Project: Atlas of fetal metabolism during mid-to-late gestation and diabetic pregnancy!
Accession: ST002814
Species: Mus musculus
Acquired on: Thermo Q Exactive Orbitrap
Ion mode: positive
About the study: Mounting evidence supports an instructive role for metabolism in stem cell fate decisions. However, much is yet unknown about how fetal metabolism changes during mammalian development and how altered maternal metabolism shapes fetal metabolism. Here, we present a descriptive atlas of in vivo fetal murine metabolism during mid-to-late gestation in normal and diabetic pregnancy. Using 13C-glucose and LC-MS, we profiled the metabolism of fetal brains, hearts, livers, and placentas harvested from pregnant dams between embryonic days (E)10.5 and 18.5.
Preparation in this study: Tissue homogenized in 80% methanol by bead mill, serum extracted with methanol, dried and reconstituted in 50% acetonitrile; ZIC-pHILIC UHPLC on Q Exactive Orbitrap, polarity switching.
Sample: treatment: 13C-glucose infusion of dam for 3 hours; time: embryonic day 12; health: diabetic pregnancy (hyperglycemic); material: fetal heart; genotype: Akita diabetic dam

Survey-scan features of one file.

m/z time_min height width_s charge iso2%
212.1339 10.62 2.8e4 17 - -
374.9417 10.62 1.4e4 13 - -
244.1181 10.62 1.1e4 130 - -
137.9834 10.68 1.2e5 20 - -
252.9774 10.68 9.3e4 13 - -
133.0281 10.68 7.2e4 17 - -
248.0220 10.68 6.5e4 13 - -
176.9618 10.68 6.5e4 27 - -
257.9327 10.68 5.7e4 17 - -
260.0016 10.68 3.6e4 23 - -
244.0238 10.68 2.9e4 27 - -
193.9885 10.68 2.8e4 23 - -
218.9752 10.68 2.2e4 27 - -
240.9061 10.68 2.1e4 17 - -
235.9508 10.68 2.0e4 17 - -
292.9422 10.68 1.9e4 13 - -
153.9573 10.68 1.3e4 13 - -
290.0727 10.68 1.1e4 43 - -
318.8928 10.68 1.0e4 24 - -
390.9191 10.68 1.0e4 13 - -
236.9854 10.68 9.7e3 20 - -
240.1711 10.68 8.8e3 38 - -
256.9280 10.68 7.6e3 17 - -
118.0728 10.68 6.2e3 73 - -
185.1289 10.73 1.7e5 27 2 -
142.9388 10.73 1.3e5 27 - -
212.0627 10.73 7.5e4 31 1 -
198.9438 10.73 4.4e4 31 - -
262.8882 10.73 3.7e4 17 - -
621.9386 10.73 2.9e4 16 1 -
158.9127 10.73 2.7e4 27 - -
183.9655 10.73 1.8e4 27 - -
316.9519 10.73 1.7e4 27 - -
202.9977 10.73 1.7e4 27 - -
300.9744 10.73 1.5e4 24 - -
397.1028 10.73 1.4e4 20 - -
354.0263 10.73 1.4e4 24 - -
507.0191 10.73 1.2e4 20 - -
719.9160 10.73 1.2e4 16 - -
278.8620 10.73 1.2e4 13 - -
221.0083 10.73 9.9e3 20 - -
561.9700 10.73 9.6e3 20 - -
379.8973 10.73 7.9e3 13 - -
447.0413 10.73 7.7e3 13 - -
144.9347 10.73 7.1e3 13 - -
254.9392 10.73 7.0e3 13 - -
242.1583 10.73 4.6e3 52 - -
484.9761 10.79 1.4e5 24 1 9
506.9593 10.79 1.2e5 24 1 8
444.0319 10.79 9.8e4 27 1 9
547.9724 10.79 7.2e4 24 1 14
523.9722 10.79 5.1e4 24 1 -
505.0129 10.79 2.2e4 24 1 -
563.9497 10.79 2.2e4 27 - -
528.9423 10.79 2.2e4 24 - -
224.9791 10.79 1.6e4 27 - -
524.9560 10.79 1.5e4 27 - -
466.0139 10.79 1.5e4 24 - -
564.9987 10.79 1.3e4 27 - -
229.1547 10.79 1.1e4 54 - -
240.9573 10.79 1.1e4 24 - -
522.9335 10.79 1.0e4 16 - -
599.9804 10.79 8.0e3 17 - -
223.9451 10.79 7.1e3 17 - -
373.9023 10.79 6.6e3 20 - -
177.0550 10.79 5.7e3 20 - -
210.0614 10.84 1.1e5 14 - -
211.0648 10.84 3.0e4 14 - -
238.0924 10.84 2.7e4 17 - -
230.9906 10.84 2.3e4 14 - -
164.9209 10.84 2.3e4 27 - -
506.9449 10.84 2.1e4 27 1 -
212.0691 10.84 2.1e4 37 - -
604.9202 10.84 1.6e4 24 - -
626.9048 10.84 1.4e4 20 - -
240.9155 10.84 1.2e4 24 - -
262.8974 10.84 1.2e4 27 - -
228.1708 10.84 1.1e4 17 - -
297.9073 10.84 8.8e3 24 - -
569.9541 10.84 8.8e3 21 - -
528.9249 10.84 7.4e3 17 - -
422.0363 10.84 6.4e3 13 - -
92.0713 10.84 6.4e3 70 - -
99.0559 10.84 5.3e3 80 - -
150.0269 10.84 5.2e3 38 - -
215.0164 10.90 1.1e5 21 1 16
264.0717 10.90 2.0e4 14 - -
297.0570 10.90 1.8e4 24 - -
157.0359 10.90 9.8e3 17 - -
236.9993 10.90 8.6e3 32 - -
256.0305 10.90 8.2e3 17 - -
114.0554 10.90 7.8e3 318 - -
368.0413 10.90 7.5e3 20 - -
151.0869 10.90 6.9e3 101 - -
299.2582 10.90 5.4e3 25 - -
279.0935 10.90 4.8e3 39 - -
191.1393 10.96 1.6e5 21 1 -
606.0850 10.96 4.7e4 18 1 27
612.1054 10.96 1.2e4 14 - -
609.0945 10.96 1.1e4 14 - -
